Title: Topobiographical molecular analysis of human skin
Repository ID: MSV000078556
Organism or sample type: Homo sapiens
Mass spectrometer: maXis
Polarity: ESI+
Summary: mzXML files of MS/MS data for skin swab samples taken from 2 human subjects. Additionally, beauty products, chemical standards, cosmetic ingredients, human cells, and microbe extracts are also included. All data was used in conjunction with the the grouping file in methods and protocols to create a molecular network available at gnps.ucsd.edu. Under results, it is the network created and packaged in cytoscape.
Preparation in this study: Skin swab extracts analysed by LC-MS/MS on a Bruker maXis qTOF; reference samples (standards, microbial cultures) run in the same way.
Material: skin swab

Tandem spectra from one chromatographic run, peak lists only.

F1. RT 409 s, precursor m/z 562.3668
101.0401 <13> 103.0206 <13> 119.0208 <7> 121.0314 <6> 145.0652 <17> 147.0475 <25> 148.0473 <7> 161.1005 <9> 169.0345 <12> 189.0901 <9> 191.0799 <6> 192.0764 <6> 219.0858 <7> 221.0831 <11> 222.0782 <8> 235.0990 <28> 236.1045 <6> 239.0993 <7> 254.1445 <6> 263.1346 <6> 277.1442 <10> 279.1596 <13> 297.1674 <10> 308.1415 <6> 315.1790 <6> 318.1923 <6> 321.1750 <16> 323.1473 <15> 324.1512 <10> 365.1976 <100> 366.1989 <29> 455.2486 <9> 480.4870 <6> 498.1367 <6> 527.2869 <13> 528.2875 <12>

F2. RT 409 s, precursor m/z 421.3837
110.1074 <6> 113.1345 <5> 114.1383 <8> 127.1474 <8> 129.0186 <8> 133.0866 <51> 133.9706 <5> 139.0089 <6> 157.0175 <5> 161.1001 <5> 165.9639 <5> 171.1343 <5> 177.1131 <15> 184.2142 <11> 185.0463 <6> 195.0088 <6> 195.1217 <6> 211.9607 <6> 221.1419 <16> 227.2390 <6> 239.1504 <100> 239.1956 <9> 240.1497 <28> 259.1636 <7> 260.0665 <6> 294.1284 <10> 297.1336 <6> 305.2149 <7> 311.1943 <7> 312.1281 <6> 341.1532 <5> 358.2298 <7> 376.7145 <6> 395.7432 <8> 401.1648 <5> 419.2673 <7>

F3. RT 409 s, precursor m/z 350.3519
115.0908 <3> 127.1453 <3> 133.0861 <9> 141.1622 <5> 151.0961 <100> 152.1000 <6> 155.0974 <4> 160.9914 <4> 182.0428 <3> 183.2090 <3> 184.2115 <4> 186.1325 <3> 191.1051 <3> 215.0228 <3> 227.1281 <3> 271.2678 <5> 291.7905 <4> 306.1187 <3> 309.1982 <3> 331.1684 <4> 333.2977 <22> 334.3001 <10>

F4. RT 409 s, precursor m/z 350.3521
89.0588 <12> 107.0699 <4> 121.1014 <5> 133.0172 <6> 133.0843 <10> 141.1669 <4> 151.0964 <100> 152.0987 <12> 153.1006 <6> 153.1325 <6> 154.1060 <6> 158.9743 <5> 177.1135 <5> 183.2089 <8> 211.1335 <5> 236.1730 <6> 260.0632 <7> 333.3003 <28> 334.3037 <12>

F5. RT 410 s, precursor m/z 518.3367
101.0412 <6> 103.0206 <10> 115.0842 <7> 117.0378 <6> 128.9575 <7> 145.0668 <16> 146.0691 <8> 147.0467 <10> 147.1057 <7> 165.0608 <7> 166.0842 <6> 189.0491 <5> 189.0927 <12> 189.1256 <7> 190.0941 <5> 191.0740 <12> 232.1311 <7> 233.0249 <6> 233.1197 <7> 235.0956 <6> 254.1532 <6> 265.1736 <6> 267.1718 <7> 277.1441 <9> 321.1729 <100> 322.1766 <20> 323.1777 <10> 337.1108 <6> 415.2595 <7> 417.2384 <11> 440.1404 <6> 451.2191 <6> 465.8167 <7> 483.2628 <7> 485.2536 <9> 498.3761 <7>

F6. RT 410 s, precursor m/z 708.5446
102.0163 <8> 133.0895 <8> 150.0650 <9> 185.2221 <8> 187.0722 <11> 189.0463 <7> 195.1003 <8> 197.0493 <8> 223.1392 <7> 225.8502 <7> 233.1060 <8> 255.1804 <8> 261.1064 <7> 273.2609 <8> 306.1325 <9> 307.2711 <8> 325.1997 <8> 337.1111 <8> 345.0129 <8> 357.3082 <8> 365.1354 <100> 366.1376 <39> 384.6828 <8> 385.1726 <11> 452.0839 <7> 455.7397 <8> 486.7703 <8> 555.5091 <10> 688.5176 <11> 702.3638 <8> 703.5500 <9> 704.5415 <15> 704.6316 <7> 705.5435 <14> 706.5264 <8> 706.9584 <7>

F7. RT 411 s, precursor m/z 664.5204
102.0665 <35> 105.0673 <30> 133.0835 <32> 146.0970 <38> 163.0769 <42> 190.1196 <35> 209.0930 <36> 250.0923 <33> 269.1809 <42> 271.2630 <33> 289.1371 <43> 296.1849 <36> 297.1713 <32> 323.2557 <39> 325.2002 <43> 326.2800 <32> 354.1694 <32> 355.2883 <26> 365.1344 <87> 366.1433 <23> 367.3568 <46> 410.1874 <38> 439.3441 <35> 462.2938 <23> 481.2639 <32> 497.2849 <28> 553.8655 <30> 625.2961 <28> 643.4916 <48> 660.4417 <36> 660.5292 <43> 661.2572 <22> 661.4337 <19> 661.5164 <100> 662.8506 <28> 663.0042 <35>

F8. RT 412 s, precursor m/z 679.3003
99.0419 <4> 109.0999 <4> 124.0800 <4> 133.1021 <3> 134.0903 <3> 155.1346 <3> 175.1318 <3> 177.0897 <3> 253.1454 <4> 258.0982 <3> 265.0150 <3> 269.2005 <3> 287.2368 <3> 289.2183 <3> 312.1702 <3> 318.1923 <3> 327.1534 <3> 331.2733 <3> 335.7979 <3> 337.1057 <47> 338.1075 <7> 339.1078 <4> 341.2562 <3> 356.0466 <4> 360.8652 <3> 365.1350 <100> 366.1349 <33> 366.8197 <4> 367.1374 <5> 368.7568 <3> 374.9221 <4> 433.3508 <3> 472.2113 <3> 508.3330 <3> 590.7104 <4> 635.4051 <4>

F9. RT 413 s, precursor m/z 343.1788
105.0345 <47> 106.0314 <6> 107.0843 <7> 163.0312 <6> 163.0767 <100> 164.0810 <18> 174.1071 <8> 198.9406 <8> 214.0267 <6> 274.2578 <7> 287.1154 <7> 309.2121 <10> 318.1815 <6> 319.0156 <6> 321.1998 <5> 339.3890 <6> 341.2414 <7>

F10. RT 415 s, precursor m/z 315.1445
105.0330 <44> 106.0437 <9> 125.0942 <8> 149.0074 <8> 149.0605 <100> 149.1239 <7> 150.0609 <13> 189.0382 <8> 226.9603 <8> 227.2359 <9> 233.8991 <8> 263.2345 <7> 275.1905 <7> 285.1781 <7> 297.2467 <7> 298.2829 <8> 303.1826 <7> 312.2721 <7>

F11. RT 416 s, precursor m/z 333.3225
87.9533 <5> 104.8737 <6> 105.0341 <32> 106.0352 <4> 111.1153 <5> 111.9805 <5> 133.0843 <18> 149.0599 <100> 150.0619 <16> 151.0976 <15> 165.1196 <6> 280.1770 <5> 287.2098 <5> 299.2108 <5> 307.2120 <6> 313.0842 <5> 315.2270 <5> 331.2621 <5>

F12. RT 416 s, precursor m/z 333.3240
97.9212 <7> 104.9939 <5> 105.0350 <36> 106.0363 <9> 110.9247 <5> 131.0819 <5> 133.0849 <10> 141.1196 <5> 142.0803 <5> 149.0590 <100> 150.0620 <8> 151.0982 <14> 183.2116 <7> 237.2224 <5> 242.1352 <5> 266.1394 <5> 268.9983 <5> 269.2364 <5> 297.1884 <5> 299.0698 <5> 331.1792 <5> 331.2149 <5>

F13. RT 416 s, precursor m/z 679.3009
101.0646 <4> 155.1048 <4> 163.1201 <5> 178.0833 <4> 181.0970 <4> 191.1463 <4> 221.1448 <5> 225.1516 <4> 226.0236 <5> 233.1698 <4> 249.0965 <4> 293.1847 <5> 315.2446 <5> 331.2154 <4> 337.1053 <52> 338.1098 <15> 341.2378 <4> 350.3183 <4> 357.1355 <4> 362.2338 <4> 363.2449 <4> 365.1360 <100> 365.2220 <5> 365.7845 <4> 366.1392 <34> 367.1428 <6> 380.1957 <4> 383.1324 <4> 389.2514 <4> 435.3332 <4> 435.9955 <4> 467.9091 <4> 577.0704 <4> 619.4380 <4> 640.4019 <4> 677.4857 <11>

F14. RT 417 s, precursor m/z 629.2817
105.0632 <64> 127.1486 <69> 129.0683 <58> 133.0907 <81> 141.0229 <69> 163.0795 <64> 195.0811 <64> 211.1423 <72> 221.1035 <83> 222.1206 <56> 243.1512 <58> 251.1627 <61> 254.1394 <61> 261.1022 <61> 297.2777 <58> 299.2007 <58> 311.2681 <67> 319.1117 <56> 329.2319 <61> 337.1143 <100> 339.2758 <64> 348.2560 <94> 385.1668 <61> 390.0641 <64> 392.2899 <61> 409.1494 <67> 442.2917 <58> 446.3762 <100> 459.2360 <67> 465.1564 <56> 516.1771 <61> 561.2558 <58> 607.1479 <61> 607.6086 <92> 611.3884 <67> 626.9234 <58>

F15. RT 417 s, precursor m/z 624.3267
97.0613 <10> 105.0322 <29> 107.0433 <8> 113.0626 <7> 117.0744 <7> 123.1163 <8> 141.0229 <8> 149.0390 <8> 160.9864 <7> 163.0752 <100> 164.0781 <13> 203.1074 <8> 207.0653 <7> 209.1161 <10> 221.1150 <18> 222.1150 <8> 229.1553 <8> 247.1173 <8> 337.1014 <23> 338.1002 <7> 351.2159 <7> 352.1900 <10> 369.1320 <16> 409.0729 <7> 416.0638 <13> 419.3188 <8> 427.1757 <10> 428.3665 <7> 446.2521 <7> 498.3233 <8> 578.4041 <9> 583.2968 <7> 620.4454 <9> 621.3995 <8> 621.4419 <14> 622.3714 <12>

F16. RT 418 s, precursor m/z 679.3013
103.0795 <3> 105.0392 <3> 121.0687 <4> 146.0971 <3> 164.0828 <3> 164.1146 <3> 187.9954 <3> 213.1609 <3> 227.1311 <3> 240.9611 <4> 268.9365 <3> 283.1705 <3> 301.2195 <4> 304.6907 <3> 334.9388 <3> 337.1046 <48> 338.1102 <6> 362.3204 <6> 363.1845 <3> 364.8157 <3> 365.1359 <100> 365.1900 <7> 366.1399 <14> 367.1389 <6> 367.1970 <3> 405.3174 <3> 419.2374 <3> 455.2903 <3> 467.2128 <3> 558.0760 <3> 619.5026 <3> 634.3233 <3> 643.4097 <5> 677.3449 <3> 677.4378 <7> 677.4849 <5>

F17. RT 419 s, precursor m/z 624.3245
96.0862 <3> 105.0340 <27> 111.9637 <4> 136.9582 <3> 137.0955 <3> 146.0971 <4> 150.9335 <3> 156.1715 <3> 163.0763 <100> 164.0795 <14> 165.0829 <5> 189.0959 <3> 212.0302 <4> 221.1210 <11> 261.1097 <3> 293.1711 <3> 323.1593 <3> 337.0997 <3> 337.2058 <4> 354.1171 <3> 354.3229 <3> 359.1336 <3> 369.1302 <19> 370.1341 <5> 427.1753 <5> 428.1893 <4> 435.3191 <3> 459.3082 <4> 475.4055 <3> 582.2865 <4> 595.4850 <3> 605.3265 <5> 607.2514 <4> 620.4348 <5> 621.4496 <7> 622.4175 <6>

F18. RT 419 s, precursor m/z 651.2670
116.0397 <5> 133.0998 <5> 141.1162 <5> 146.0947 <4> 173.0933 <5> 175.0240 <5> 199.7885 <4> 205.1014 <4> 209.1333 <5> 225.1546 <6> 247.0922 <4> 247.1266 <6> 247.2047 <4> 300.2849 <4> 311.1733 <5> 337.1044 <100> 338.1074 <20> 339.1036 <11> 347.1621 <5> 347.9851 <5> 357.1618 <4> 365.1378 <9> 366.1992 <5> 367.1517 <4> 382.9923 <4> 415.1840 <4> 416.1975 <4> 422.7621 <5> 424.0836 <4> 492.1548 <7> 511.1028 <5> 574.3558 <4> 608.3682 <6> 615.3966 <4> 625.3860 <5> 649.4474 <4>

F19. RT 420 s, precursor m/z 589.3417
103.0774 <33> 135.9942 <26> 141.1102 <26> 142.9394 <58> 145.0966 <26> 149.0632 <29> 177.1585 <31> 193.0465 <26> 197.0465 <28> 228.0369 <27> 238.0684 <34> 259.1758 <26> 266.2010 <27> 267.1607 <45> 268.1620 <34> 279.0964 <27> 282.1248 <43> 283.1409 <26> 299.1317 <29> 333.2413 <43> 337.1040 <100> 338.0973 <28> 371.3041 <26> 371.8100 <26> 380.7986 <28> 390.7789 <27> 425.3291 <27> 469.3479 <95> 470.3482 <40> 509.3587 <40> 510.4278 <35> 528.3569 <42> 546.3580 <51> 551.3594 <69> 570.3639 <55> 572.4893 <30>

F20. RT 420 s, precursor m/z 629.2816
105.0353 <62> 106.0369 <69> 107.0391 <43> 141.1173 <36> 157.1047 <34> 163.0758 <100> 164.0788 <43> 165.0813 <34> 207.0366 <34> 211.9751 <34> 240.9918 <36> 247.0640 <33> 261.1075 <78> 267.0614 <34> 285.1730 <34> 295.1934 <33> 314.2181 <34> 329.2029 <33> 331.2372 <38> 331.3312 <47> 338.1119 <38> 371.1662 <38> 380.2810 <38> 432.3496 <36> 435.3896 <34> 446.6762 <36> 448.2577 <40> 487.2487 <33> 557.3995 <41> 583.3877 <45> 591.3078 <34> 606.3501 <43> 611.4667 <34> 613.3759 <33> 622.9168 <36> 627.2832 <48>

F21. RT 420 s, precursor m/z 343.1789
104.9287 <6> 105.0334 <52> 110.9750 <4> 123.1162 <5> 153.0219 <4> 163.0761 <100> 163.9872 <5> 164.0775 <14> 177.1651 <3> 199.0108 <4> 261.2221 <5> 262.0841 <5> 291.2068 <3> 304.1528 <4> 307.2573 <5> 324.2933 <4> 325.1999 <5> 339.1657 <4>

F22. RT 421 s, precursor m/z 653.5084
102.0665 <2> 117.0916 <4> 124.0756 <2> 133.0880 <8> 144.0710 <2> 146.0923 <2> 173.9944 <2> 175.1030 <2> 177.1132 <5> 195.1032 <2> 209.1218 <2> 220.8700 <2> 221.1460 <3> 249.9070 <2> 267.1493 <2> 285.2152 <2> 326.3089 <2> 333.1949 <2> 337.1047 <100> 338.1089 <27> 339.1053 <3> 366.1372 <3> 404.8132 <3> 421.2401 <3> 481.3112 <2> 609.3939 <2> 612.4310 <3> 636.9600 <2> 644.9526 <7>

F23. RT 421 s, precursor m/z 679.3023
133.0884 <5> 147.1047 <4> 164.0891 <3> 177.1125 <4> 188.0963 <4> 217.0833 <3> 221.1745 <4> 225.1726 <3> 252.7850 <3> 261.1355 <3> 265.1543 <3> 274.1822 <6> 285.2803 <3> 286.1259 <3> 286.2806 <3> 298.1731 <3> 305.7502 <4> 337.1055 <45> 338.1057 <17> 339.1768 <3> 358.2450 <3> 365.1353 <100> 366.1409 <32> 367.1368 <8> 371.8025 <4> 382.7473 <4> 421.2550 <4> 453.6795 <3> 454.3489 <3> 464.3376 <4> 624.1683 <3> 666.9711 <4> 669.4321 <3> 669.9288 <4> 675.9818 <3> 676.4776 <5>

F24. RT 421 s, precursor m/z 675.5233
102.0686 <5> 113.1303 <4> 133.0821 <8> 149.0536 <4> 163.0753 <10> 175.0898 <3> 207.9876 <4> 210.0775 <4> 217.1184 <5> 227.2000 <4> 233.1856 <4> 237.1521 <4> 279.1563 <4> 283.1839 <3> 298.1010 <5> 309.2123 <4> 336.9687 <4> 337.1052 <52> 338.1057 <5> 340.1259 <4> 343.1465 <6> 345.2089 <3> 347.1845 <4> 355.2968 <3> 365.1372 <100> 366.1417 <9> 437.7412 <5> 466.2119 <4> 545.4284 <4> 550.2825 <3> 557.8740 <4> 577.2617 <3> 633.9127 <4> 671.7521 <5> 672.5220 <5> 673.5467 <4>

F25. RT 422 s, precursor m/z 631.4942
89.0607 <7> 133.0878 <8> 165.1375 <4> 176.1411 <4> 177.1111 <8> 261.1111 <11> 262.1188 <4> 265.1617 <5> 328.9180 <4> 337.1054 <5> 365.1374 <8> 409.1273 <20> 410.1266 <11> 505.3205 <4> 507.1986 <5> 508.1956 <8> 509.2018 <4> 527.0757 <4> 577.4096 <4> 579.6382 <4> 595.3637 <4> 604.8423 <4> 622.9330 <8> 623.4460 <5> 625.4178 <6> 625.9293 <5> 628.3129 <5> 628.4345 <4> 628.7516 <4> 629.2358 <100>

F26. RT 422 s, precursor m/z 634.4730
124.0756 <9> 133.0845 <18> 141.1149 <8> 144.0765 <13> 155.0950 <8> 177.1102 <19> 285.2789 <12> 303.2104 <8> 305.7987 <9> 337.1063 <23> 412.9385 <8> 413.2820 <11> 449.7745 <8> 472.7819 <8> 481.2762 <9> 489.4898 <11> 513.3719 <10> 528.2906 <8> 553.4259 <9> 622.9335 <22> 623.4321 <8> 631.2242 <9> 631.4464 <96> 631.7566 <11> 631.9480 <100> 632.3963 <14> 632.4476 <46> 632.9550 <17>

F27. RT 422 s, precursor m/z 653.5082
115.0714 <2> 124.0756 <2> 133.0877 <6> 135.1099 <3> 175.1003 <2> 177.1107 <4> 211.1336 <2> 213.1260 <2> 221.1360 <2> 309.1947 <2> 310.1324 <2> 313.1652 <2> 319.2217 <2> 333.1797 <2> 337.1036 <100> 337.2095 <2> 338.1086 <31> 339.1122 <8> 365.1399 <5> 366.1422 <3> 367.1484 <2> 377.2255 <2> 378.1283 <2> 385.2525 <2> 388.7416 <3> 502.8250 <2> 517.1215 <3> 527.3222 <2> 535.8997 <3> 556.0765 <3> 576.4147 <2> 633.3719 <2> 633.8774 <2> 644.9436 <2> 645.4739 <3> 645.9741 <2>

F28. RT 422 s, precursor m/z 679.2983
95.0444 <4> 130.0754 <4> 133.0860 <6> 145.0152 <3> 146.1067 <4> 161.1024 <3> 175.0924 <4> 195.0671 <4> 209.1160 <4> 214.0297 <4> 218.7886 <4> 221.1389 <4> 239.0889 <3> 247.8241 <4> 265.0992 <3> 286.1998 <3> 287.1492 <3> 287.9044 <4> 309.0200 <4> 337.1058 <63> 338.1063 <23> 339.1132 <4> 362.2452 <4> 364.6978 <4> 364.8839 <4> 365.1351 <100> 366.1385 <24> 367.1411 <12> 395.9766 <4> 408.1042 <4> 413.8643 <4> 427.2465 <4> 536.0516 <4> 636.4080 <4> 672.3962 <4> 677.3506 <16>

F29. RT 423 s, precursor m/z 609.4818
102.0675 <16> 104.0709 <16> 115.0736 <13> 123.0831 <18> 127.1485 <13> 133.0840 <51> 134.0888 <14> 144.0733 <14> 162.1438 <16> 163.0765 <19> 166.0919 <16> 197.2320 <16> 199.1482 <24> 201.1567 <14> 222.1127 <21> 261.2574 <13> 276.2833 <14> 311.2433 <13> 333.1841 <23> 353.2345 <13> 369.1353 <16> 395.3679 <100> 395.4228 <20> 396.3813 <18> 419.2290 <14> 447.3951 <23> 465.2719 <16> 522.2797 <13> 527.4307 <17> 531.3867 <76> 532.3947 <13> 600.9175 <46> 601.4286 <51> 601.8385 <13> 603.3985 <20> 607.9366 <14>

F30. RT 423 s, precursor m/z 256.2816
95.0870 <24> 97.1043 <30> 117.0894 <23> 121.1036 <23> 135.1176 <21> 139.1120 <21> 157.0149 <26> 163.0756 <100> 191.1793 <22> 195.0643 <22> 214.2214 <23> 223.2105 <24> 223.2848 <22> 229.1883 <22> 236.1761 <30> 254.1302 <23>

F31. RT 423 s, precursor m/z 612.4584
109.0770 <7> 124.0814 <11> 133.0859 <11> 155.0974 <7> 157.0947 <7> 173.1351 <7> 199.1510 <7> 201.1228 <7> 276.1115 <6> 285.2704 <15> 306.7591 <7> 333.1857 <12> 337.1033 <10> 395.3652 <47> 396.3758 <15> 397.2516 <7> 494.2964 <10> 531.3910 <28> 532.3869 <9> 578.6093 <8> 597.4710 <9> 600.9230 <8> 601.4152 <18> 604.3993 <7> 609.3774 <7> 609.4367 <100> 609.9406 <63> 610.0148 <6> 610.4400 <21> 610.9371 <19>

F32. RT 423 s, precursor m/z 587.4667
89.0570 <22> 106.0355 <28> 117.0928 <31> 133.0849 <80> 144.0733 <30> 166.0945 <26> 177.1100 <39> 259.1086 <24> 327.7650 <23> 333.1949 <41> 343.1172 <29> 377.2124 <37> 389.2238 <28> 409.1933 <22> 413.2940 <23> 429.2956 <26> 443.3097 <23> 485.3238 <24> 578.9125 <100> 579.4171 <44> 581.3832 <23> 581.8843 <41> 584.3726 <29>

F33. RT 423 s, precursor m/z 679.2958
129.0705 <3> 133.0883 <3> 142.9370 <4> 143.9349 <3> 145.1038 <3> 148.0744 <4> 149.0656 <3> 152.8350 <3> 195.1170 <3> 222.0742 <3> 251.2319 <3> 265.0992 <3> 271.1451 <3> 287.1626 <3> 310.1258 <2> 336.9502 <3> 337.1038 <43> 338.1075 <16> 339.1061 <3> 351.1747 <3> 365.1367 <100> 365.2371 <3> 366.1359 <22> 367.1400 <6> 379.2425 <4> 381.1073 <3> 445.2737 <3> 451.1586 <3> 557.4058 <6> 558.4092 <4> 598.4823 <3> 600.7805 <3> 655.8813 <3> 675.4777 <5> 676.5116 <3> 677.3485 <35>

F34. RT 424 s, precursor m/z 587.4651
102.0665 <9> 133.0854 <30> 144.0757 <10> 177.1114 <19> 207.0566 <9> 243.1170 <9> 261.1180 <9> 274.1755 <10> 333.1880 <13> 349.7788 <10> 374.2639 <9> 377.2136 <13> 392.1597 <10> 392.2935 <11> 394.2918 <9> 428.2232 <12> 459.8367 <9> 477.4799 <9> 480.8400 <9> 484.1550 <13> 513.8710 <9> 557.3947 <9> 566.0327 <12> 567.4338 <9> 578.9108 <100> 579.4122 <15> 579.9132 <26> 581.3764 <12> 581.8829 <12> 582.3891 <9>

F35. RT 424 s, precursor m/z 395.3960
97.9664 <23> 105.0716 <28> 109.1040 <23> 117.0686 <50> 119.0862 <22> 125.1320 <41> 131.0892 <24> 133.0812 <24> 134.1110 <28> 139.1495 <22> 145.1016 <73> 146.9659 <21> 157.0959 <22> 158.1081 <29> 159.1151 <100> 161.1332 <30> 181.1050 <26> 183.1201 <24> 185.1382 <22> 195.0365 <21> 195.1240 <96> 196.1260 <50> 199.1527 <40> 207.1596 <22> 228.1840 <23> 241.1925 <70> 255.2154 <40> 261.2601 <23> 267.1686 <23> 275.2780 <40> 281.2230 <22> 289.2837 <24> 311.1907 <22> 315.2975 <29> 338.1192 <23> 377.3285 <58>

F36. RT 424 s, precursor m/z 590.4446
102.0662 <9> 114.1348 <8> 177.1112 <8> 209.9910 <8> 233.0757 <10> 239.1556 <8> 295.1831 <8> 317.1751 <8> 329.3052 <8> 337.1024 <13> 378.2132 <8> 388.2477 <8> 396.3366 <8> 411.3575 <13> 413.2890 <8> 419.2290 <8> 419.7446 <8> 449.3107 <8> 494.3052 <8> 501.3413 <10> 532.1823 <8> 567.8649 <8> 578.9082 <12> 579.4111 <29> 579.9098 <18> 579.9541 <8> 581.3838 <20> 587.4233 <68> 587.6600 <8> 587.9261 <100> 588.4251 <72> 588.9350 <11>

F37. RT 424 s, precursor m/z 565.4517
102.0670 <13> 112.0858 <12> 133.0863 <39> 155.0997 <14> 177.1107 <42> 178.1098 <13> 197.2282 <13> 243.1511 <13> 252.1246 <12> 261.1040 <18> 286.2199 <13> 308.2234 <12> 333.1885 <30> 352.2412 <13> 377.2127 <19> 415.8324 <12> 450.7617 <18> 455.1712 <16> 458.7714 <12> 459.2868 <12> 461.2768 <14> 480.3910 <14> 513.3708 <13> 523.2697 <13> 534.8725 <24> 556.8997 <95> 557.3959 <100> 557.9051 <40> 559.3771 <43> 559.8730 <26> 562.8393 <12>

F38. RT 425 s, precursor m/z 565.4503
102.0663 <13> 124.0790 <15> 133.0877 <18> 177.1114 <16> 181.9998 <13> 188.0989 <12> 199.1229 <12> 221.1418 <19> 276.1643 <12> 285.2675 <13> 298.1749 <13> 369.3258 <12> 393.7953 <13> 548.9070 <13> 556.8953 <97> 557.4008 <100> 557.9037 <29> 559.3738 <53> 559.8767 <32> 560.3667 <17> 563.3424 <12> 563.8915 <28>

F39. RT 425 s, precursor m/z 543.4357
124.0854 <14> 133.0858 <28> 149.0583 <8> 167.0954 <10> 175.0949 <8> 188.1016 <9> 263.1441 <9> 289.1686 <10> 297.2295 <9> 308.2199 <11> 309.1491 <9> 311.0539 <8> 327.7588 <9> 337.1029 <13> 350.2735 <9> 353.2195 <12> 393.2510 <8> 439.2506 <18> 449.7490 <8> 483.2977 <10> 498.4897 <12> 523.2479 <9> 528.8024 <10> 534.8818 <100> 535.3839 <64> 535.8810 <35> 536.3937 <13> 537.3568 <28> 537.8663 <24> 538.8632 <11>

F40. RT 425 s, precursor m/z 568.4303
209.1130 <6> 221.1391 <10> 232.1477 <7> 265.1648 <6> 327.7633 <6> 377.2149 <11> 385.2541 <6> 420.2269 <7> 450.7859 <7> 460.2972 <7> 461.2532 <7> 519.8468 <6> 535.3890 <6> 540.0316 <6> 544.3790 <6> 548.3388 <6> 556.8973 <20> 557.3983 <24> 557.8958 <17> 558.4120 <8> 559.3721 <36> 559.4808 <6> 559.8726 <15> 560.4077 <12> 560.8623 <12> 561.1376 <6> 564.3639 <7> 565.4067 <87> 565.9084 <100> 566.4114 <61> 566.9158 <10>
